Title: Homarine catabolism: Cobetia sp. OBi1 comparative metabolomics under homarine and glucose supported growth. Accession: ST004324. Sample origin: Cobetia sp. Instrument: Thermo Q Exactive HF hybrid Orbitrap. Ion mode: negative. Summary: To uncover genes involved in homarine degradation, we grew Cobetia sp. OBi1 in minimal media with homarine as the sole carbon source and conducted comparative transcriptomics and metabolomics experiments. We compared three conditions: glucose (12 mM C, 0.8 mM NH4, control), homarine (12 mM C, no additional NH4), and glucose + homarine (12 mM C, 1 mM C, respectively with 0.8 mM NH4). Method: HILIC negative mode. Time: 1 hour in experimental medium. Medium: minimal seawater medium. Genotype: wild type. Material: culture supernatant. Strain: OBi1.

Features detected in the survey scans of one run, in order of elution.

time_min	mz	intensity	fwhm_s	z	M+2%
18.57	244.905	5.5e4	22	-	-
18.57	112.985	5.3e4	4	-	-
18.58	284.268	7.4e4	9	-	-
18.60	93.019	6.3e4	15	-	-
18.60	123.008	5.6e4	9	-	-
18.62	63.961	5.3e4	12	-	-
18.63	101.023	2.3e5	139	-	-
18.63	152.035	8.8e4	25	-	-
18.65	61.002	1.5e5	5	-	-
18.65	115.014	8.5e4	12	-	-
18.66	115.003	6.1e4	17	-	-
18.70	107.037	9.1e4	14	-	-
18.70	249.970	6.6e4	8	-	-
18.70	162.078	6.1e4	25	-	-
18.71	183.067	1.3e5	7	-	-
18.71	254.920	7.7e4	17	-	-
18.71	124.043	6.3e4	5	-	-
18.71	176.058	5.3e4	8	-	-
18.71	155.036	4.9e4	8	-	-
18.73	157.011	2.6e5	19	-	-
18.73	117.928	6.7e4	9	-	-
18.74	104.024	1.0e5	12	-	-
18.74	147.031	9.2e4	11	-	-
18.74	255.100	8.1e4	7	-	-
18.74	177.042	6.8e4	8	-	-
18.74	243.100	6.6e4	11	-	-
18.74	215.069	5.5e4	7	-	-
18.74	108.044	5.3e4	7	-	-
18.74	93.019	5.1e4	15	-	-
18.76	293.177	7.7e4	22	-	-
18.77	66.009	4.1e5	11	-	-
18.77	159.011	8.2e4	102	-	-
18.79	119.035	5.9e4	10	-	-
18.81	283.630	7.5e4	7	-	-
18.81	135.035	5.8e4	5	-	-
18.81	224.039	5.2e4	9	-	-
18.82	198.954	8.6e4	11	-	-
18.82	206.163	7.5e4	9	-	-
18.82	112.014	7.1e4	7	-	-
18.82	237.125	6.0e4	8	-	-
18.84	65.997	3.5e5	9	-	-
18.84	124.040	9.3e4	12	-	-
18.84	235.122	7.2e4	18	-	-
18.85	61.027	1.0e5	98	-	-
18.88	154.959	6.5e4	26	-	-
18.90	294.904	6.1e4	19	-	-
18.91	90.009	4.4e5	4	-	-
18.91	116.025	3.2e5	4	-	-
18.91	119.024	3.1e5	5	-	-
18.91	144.056	3.0e5	5	-	-
18.91	146.035	2.9e5	5	-	-
18.91	133.040	2.8e5	4	-	-
18.91	201.078	2.6e5	5	-	-
18.91	184.063	2.2e5	5	-	-
18.91	228.089	1.7e5	11	-	-
18.91	135.030	1.5e5	15	-	-
18.91	115.029	1.3e5	9	-	-
18.91	142.040	1.3e5	14	-	-
18.91	204.089	1.2e5	16	-	-
18.91	243.100	1.1e5	8	-	-
18.91	230.105	1.1e5	36	-	-
18.91	176.083	1.0e5	13	-	-
18.91	147.030	1.0e5	8	-	-
18.91	117.045	8.9e4	14	-	-
18.91	92.033	7.6e4	8	-	-
18.91	143.071	6.2e4	15	-	-
18.93	61.005	7.8e4	8	-	-
18.95	79.029	7.8e4	21	-	-
18.95	138.940	4.9e4	13	-	-
18.98	102.019	7.8e4	16	-	-
18.98	237.125	6.0e4	6	-	-
18.98	290.903	5.6e4	8	-	-
18.99	107.043	4.5e5	7	-	-
18.99	65.997	4.3e5	4	-	-
18.99	138.067	4.0e5	4	-	-
18.99	90.009	4.0e5	6	-	-
18.99	108.019	3.6e5	12	-	-
18.99	202.073	3.0e5	6	-	-
18.99	140.046	2.3e5	4	-	-
18.99	173.046	2.3e5	6	-	-
18.99	172.062	2.2e5	5	-	-
18.99	84.019	2.0e5	4	-	-
18.99	190.073	1.7e5	8	-	-
18.99	200.094	1.3e5	12	-	-
18.99	191.094	1.3e5	5	-	-
18.99	203.094	1.2e5	70	-	-
18.99	200.058	1.1e5	25	-	-
18.99	229.085	9.9e4	9	-	-
18.99	196.063	9.6e4	45	-	-
18.99	151.062	9.4e4	25	-	-
18.99	232.084	8.8e4	31	-	-
18.99	162.030	8.4e4	6	-	-
18.99	176.057	8.2e4	6	-	-
18.99	76.990	7.3e4	29	-	-
18.99	112.051	6.7e4	7	-	-
18.99	168.077	6.1e4	13	-	-
19.01	137.046	1.4e5	8	-	-
19.01	93.020	5.6e4	8	-	-
19.02	146.024	6.8e4	30	-	-
19.04	118.008	1.3e5	10	-	-
19.07	244.905	7.2e4	5	-	-
19.07	122.072	5.6e4	13	-	-
19.12	127.014	1.0e5	24	-	-
19.12	180.078	9.1e4	29	-	-
19.12	198.954	7.0e4	13	-	-
19.12	198.023	6.8e4	16	-	-
19.12	125.071	6.5e4	13	-	-
19.12	124.037	5.7e4	6	-	-
19.12	200.912	5.6e4	15	-	-
19.12	157.086	5.6e4	12	-	-
19.17	61.036	9.1e4	5	-	-
19.18	254.920	9.0e4	13	-	-
19.18	103.039	5.8e4	7	-	-
19.20	153.030	8.1e4	9	-	-
19.20	149.054	7.7e4	26	-	-
19.20	255.101	6.1e4	7	-	-
19.20	155.046	6.0e4	13	-	-
19.21	125.035	3.6e5	11	-	-
19.21	172.062	2.4e5	8	-	-
19.21	185.083	1.4e5	21	-	-
19.21	156.056	1.3e5	25	-	-
19.21	161.083	1.2e5	9	-	-
19.21	135.067	9.9e4	43	-	-
19.21	158.035	8.4e4	7	-	-
19.21	123.030	7.9e4	8	-	-
19.21	141.066	7.6e4	15	-	-
19.21	115.003	7.1e4	9	-	-
19.21	226.074	6.8e4	11	-	-
19.21	190.062	5.0e4	10	-	-
19.21	88.039	5.0e4	14	-	-
19.23	214.081	4.4e5	44	-	-
19.23	243.100	1.0e5	8	-	-
19.23	93.020	9.1e4	14	-	-
19.23	229.084	8.6e4	6	-	-
19.23	124.039	6.0e4	8	-	-
19.24	141.001	3.0e5	103	-	-
19.24	144.975	1.0e5	19	-	-
19.24	185.010	9.8e4	83	-	-
19.24	68.024	8.9e4	8	-	-
19.24	82.960	8.6e4	23	-	-
19.24	115.050	6.9e4	29	-	-
19.24	206.163	6.5e4	18	-	-
19.24	79.029	5.6e4	17	-	-
19.26	162.030	8.2e4	8	-	-
19.26	115.029	5.9e4	10	-	-
19.26	121.044	4.8e4	10	-	-
19.28	238.095	1.2e5	28	-	-
19.28	143.071	6.7e4	23	-	-
19.28	116.034	6.3e4	8	-	-
19.28	141.030	5.4e4	6	-	-
19.29	69.008	2.7e5	23	-	-
19.29	104.024	1.3e5	18	-	-
19.29	165.041	9.9e4	17	-	-
19.29	182.057	9.3e4	19	-	-
19.29	207.089	7.9e4	9	-	-
19.29	94.040	7.7e4	15	-	-
19.29	135.019	7.5e4	7	-	-
19.29	177.042	6.7e4	34	-	-
19.32	94.004	1.8e5	8	-	-
19.32	283.630	7.9e4	85	-	-
19.32	237.125	6.9e4	6	-	-
19.34	108.019	4.0e5	19	-	-
19.34	61.009	1.0e5	29	-	-
19.34	168.077	6.2e4	11	-	-
19.35	85.040	8.4e4	35	-	-
19.35	165.019	7.8e4	41	-	-
19.35	294.904	6.6e4	8	-	-
19.37	61.001	3.4e5	50	-	-
19.37	134.072	1.7e5	40	-	-
19.37	103.039	8.0e4	32	-	-
19.37	198.954	5.8e4	8	-	-
19.39	201.078	2.1e5	23	-	-
19.39	154.062	1.1e5	41	-	-
19.39	203.057	1.1e5	15	-	-
19.39	227.119	1.0e5	67	-	-
19.39	172.051	9.2e4	18	-	-
19.39	232.084	8.9e4	8	-	-
19.39	176.046	8.5e4	24	-	-
19.39	162.078	8.0e4	25	-	-
19.39	153.030	7.5e4	8	-	-
19.39	218.068	7.4e4	10	-	-
19.39	211.074	7.4e4	18	-	-
19.39	147.056	6.0e4	10	-	-
19.40	61.017	1.2e5	27	-	-
19.40	256.891	7.9e4	34	-	-
19.40	136.948	5.7e4	15	-	-
19.42	154.959	1.0e5	120	-	-
19.43	191.057	1.7e5	9	-	-
19.43	158.035	8.9e4	11	-	-
19.43	243.100	8.3e4	28	-	-
19.43	293.176	7.6e4	20	-	-
19.43	117.045	7.4e4	9	-	-
19.43	164.065	7.2e4	12	-	-
19.43	124.012	7.0e4	14	-	-
19.43	169.051	6.3e4	7	-	-
19.43	123.944	5.7e4	5	-	-
19.45	204.913	8.2e4	11	-	-
19.45	186.933	8.0e4	45	-	-
19.45	224.930	6.5e4	7	-	-
19.45	176.058	4.9e4	8	-	-
19.46	157.011	1.6e5	38	-	-
19.46	149.035	9.9e4	13	-	-
19.46	254.920	8.9e4	14	-	-
19.46	215.068	7.8e4	19	-	-
19.46	123.030	5.5e4	5	-	-
19.48	102.019	6.0e4	24	-	-
19.50	61.009	1.1e5	34	-	-
19.50	188.954	9.2e4	65	-	-
19.51	116.959	5.9e4	15	-	-
19.53	61.002	1.3e5	14	-	-
19.53	406.903	1.1e5	23	-	-
19.53	244.905	7.0e4	12	-	-
19.54	93.019	7.5e4	8	-	-
19.56	113.023	6.7e4	31	-	-
19.56	135.035	6.6e4	12	-	-
19.57	244.084	6.3e4	22	-	-
19.59	256.891	1.1e5	31	-	-
19.61	141.030	7.2e4	10	-	-
19.61	224.930	4.9e4	9	-	-
19.62	198.954	6.7e4	27	-	-
19.64	211.278	1.0e5	44	-	-
19.64	212.877	9.3e4	33	-	-
19.64	116.034	7.6e4	19	-	-
19.64	95.060	5.9e4	8	-	-
19.68	94.004	1.6e5	6	-	-
19.68	76.990	8.6e4	17	-	-
19.68	180.078	8.1e4	14	-	-
19.70	79.029	6.2e4	8	-	-
19.71	196.935	9.6e4	19	-	-
19.71	157.086	6.6e4	12	-	-
19.71	143.071	6.5e4	24	-	-
19.71	124.033	5.5e4	18	-	-
19.73	76.987	2.1e5	5	-	-
19.73	107.037	1.1e5	8	-	-
19.73	112.985	9.2e4	24	-	-
19.73	117.045	8.1e4	9	-	-
19.73	227.116	7.8e4	10	-	-
19.73	207.088	7.2e4	13	-	-
19.73	238.949	6.9e4	8	-	-
19.73	164.065	6.9e4	7	-	-
19.73	220.084	6.2e4	6	-	-
19.73	192.077	5.6e4	10	-	-
19.75	144.975	8.5e4	40	-	-
19.75	127.014	6.3e4	4	-	-
19.75	93.019	5.8e4	8	-	-
19.75	238.889	5.4e4	17	-	-
19.76	61.027	1.1e5	24	-	-
19.76	82.960	9.1e4	16	-	-
19.76	156.041	6.6e4	10	-	-
19.76	84.044	5.9e4	8	-	-
19.76	218.068	5.3e4	8	-	-
19.78	214.934	7.4e4	13	-	-
19.78	226.074	7.2e4	8	-	-
19.79	206.163	6.1e4	13	-	-
19.83	157.011	1.6e5	10	-	-
19.84	111.936	7.2e4	15	-	-
19.84	244.905	5.9e4	7	-	-
19.84	224.039	5.7e4	16	-	-
19.84	122.071	5.2e4	6	-	-
19.86	132.983	6.2e4	16	-	-
19.87	185.046	1.1e5	8	-	-
19.87	215.082	5.8e4	5	-	-
19.89	182.057	5.5e4	14	-	-
19.89	194.906	5.2e4	9	-	-
19.89	102.019	4.9e4	5	-	-
19.90	116.959	6.1e4	8	-	-
19.92	88.039	5.6e4	21	-	-
19.93	132.020	9.6e4	17	-	-
19.93	137.054	8.9e4	7	-	-
19.93	203.057	8.7e4	14	-	-
19.93	228.051	5.0e4	10	-	-
19.97	118.941	7.7e4	21	-	-
19.97	165.041	7.1e4	24	-	-
19.98	85.040	1.1e5	87	-	-
19.98	61.017	8.7e4	10	-	-
20.01	294.904	6.6e4	7	-	-
20.01	206.163	6.4e4	6	-	-
20.03	161.046	4.1e5	7	-	-
20.03	172.062	2.6e5	4	-	-
20.03	210.079	1.9e5	6	-	-
20.03	220.084	1.1e5	23	-	-
20.03	242.105	1.0e5	13	-	-
20.03	153.030	9.8e4	37	-	-
20.03	215.094	7.2e4	24	-	-
20.03	93.045	6.7e4	6	-	-
20.03	176.065	6.4e4	7	-	-
20.03	95.060	6.2e4	6	-	-
20.03	157.086	5.9e4	8	-	-
20.03	253.085	5.4e4	7	-	-
20.04	235.122	7.1e4	25	-	-
20.06	157.011	1.3e5	8	-	-
20.08	112.985	7.4e4	22	-	-
20.08	76.990	7.4e4	22	-	-
20.09	284.268	5.6e4	14	-	-
20.09	135.039	5.6e4	9	-	-
20.11	314.887	6.7e4	8	-	-
20.11	244.905	6.0e4	10	-	-
20.11	88.039	5.7e4	9	-	-
20.11	184.967	5.4e4	7	-	-
20.12	165.019	8.0e4	30	-	-
20.12	198.023	7.3e4	7	-	-
20.12	113.024	5.6e4	14	-	-
20.12	293.177	5.5e4	7	-	-
20.14	224.038	8.3e4	15	-	-
20.14	325.185	7.2e4	40	-	-
20.14	122.072	5.0e4	16	-	-
20.17	93.045	7.2e4	7	-	-
20.19	200.094	2.1e5	15	-	-
20.19	226.074	1.2e5	13	-	-
20.19	155.046	1.0e5	34	-	-
20.19	182.057	9.4e4	5	-	-
20.19	229.085	8.1e4	50	-	-
20.19	204.913	7.6e4	40	-	-
20.19	257.116	6.3e4	8	-	-
20.19	112.003	5.8e4	23	-	-
20.19	96.045	5.7e4	18	-	-
20.20	142.040	1.6e5	11	-	-
20.20	158.047	1.6e5	12	-	-
20.20	147.031	1.5e5	23	-	-
20.20	185.083	1.4e5	24	-	-
20.20	346.878	9.5e4	29	-	-
20.20	146.024	7.7e4	18	-	-
20.20	123.008	5.7e4	8	-	-
20.22	135.056	2.8e5	6	-	-
20.22	201.078	2.8e5	7	-	-
20.22	134.072	2.4e5	15	-	-
20.22	151.062	2.0e5	9	-	-
20.22	205.073	1.9e5	7	-	-
20.22	180.078	1.7e5	9	-	-
20.22	135.067	1.6e5	11	-	-
20.22	117.020	1.5e5	10	-	-
20.22	219.089	1.4e5	19	-	-
20.22	255.100	1.3e5	17	-	-
20.22	256.237	1.2e5	40	-	-
20.22	172.051	1.2e5	5	-	-
20.22	158.072	1.2e5	30	-	-
20.22	190.062	1.1e5	21	-	-
20.22	149.054	1.0e5	13	-	-
20.22	199.074	1.0e5	13	-	-
20.22	116.034	9.8e4	36	-	-
20.22	217.073	9.8e4	34	-	-
20.22	207.089	9.7e4	18	-	-
20.22	143.036	9.6e4	38	-	-
20.22	246.100	9.2e4	7	-	-
20.22	149.035	9.2e4	35	-	-
20.22	215.094	8.5e4	6	-	-
20.22	180.041	6.5e4	8	-	-
20.23	107.043	4.8e5	36	1	-
20.23	108.019	4.6e5	20	-	-
20.23	138.067	3.4e5	37	-	-
20.23	69.008	3.2e5	14	-	-
20.23	150.030	2.7e5	16	-	-
20.23	140.046	2.7e5	21	-	-
20.23	76.003	2.6e5	10	-	-
20.23	139.051	2.4e5	12	-	-
20.23	191.057	2.3e5	6	-	-
20.23	94.004	2.2e5	7	-	-
20.23	110.043	1.9e5	14	-	-
20.23	93.020	1.8e5	11	-	-
20.23	112.039	1.4e5	19	-	-
20.23	155.036	1.3e5	22	-	-
20.23	177.041	1.0e5	26	-	-
20.23	168.077	9.7e4	15	-	-
20.23	176.057	9.5e4	29	-	-
20.23	123.030	9.3e4	14	-	-
20.23	141.066	9.3e4	40	-	-
20.23	137.071	8.9e4	4	-	-
20.23	244.084	8.7e4	10	-	-
20.23	230.069	7.1e4	12	-	-
20.23	99.055	7.0e4	16	-	-
20.23	126.019	6.4e4	13	-	-
20.23	123.940	5.8e4	10	-	-
20.23	119.035	5.6e4	11	-	-
20.25	94.029	2.2e5	25	-	-
20.25	61.017	1.1e5	25	-	-
20.25	115.003	9.6e4	34	-	-
20.25	127.014	9.1e4	40	-	-
20.26	68.024	1.2e5	19	-	-
20.26	227.118	1.0e5	8	-	-
20.26	137.054	9.3e4	23	-	-
20.26	117.045	8.4e4	30	-	-
20.26	227.202	5.9e4	14	-	-
20.28	112.998	2.0e5	56	-	-
20.28	99.008	1.1e5	19	-	-
20.28	61.036	1.1e5	62	-	-
20.28	152.035	8.9e4	24	-	-
20.30	200.058	1.3e5	43	-	-
20.30	239.105	9.0e4	26	-	-
20.30	218.105	8.1e4	21	-	-
20.30	135.035	6.9e4	14	-	-
20.31	76.987	2.5e5	8	-	-
20.31	199.062	1.2e5	36	-	-
20.31	165.041	8.9e4	22	-	-
20.31	96.019	8.0e4	9	-	-
20.31	240.089	6.6e4	10	-	-
20.31	95.060	5.4e4	8	-	-
20.33	146.072	2.4e5	15	-	-
20.33	138.019	2.0e5	96	-	-
20.33	148.113	1.1e5	47	-	-
20.33	112.014	7.7e4	11	-	-
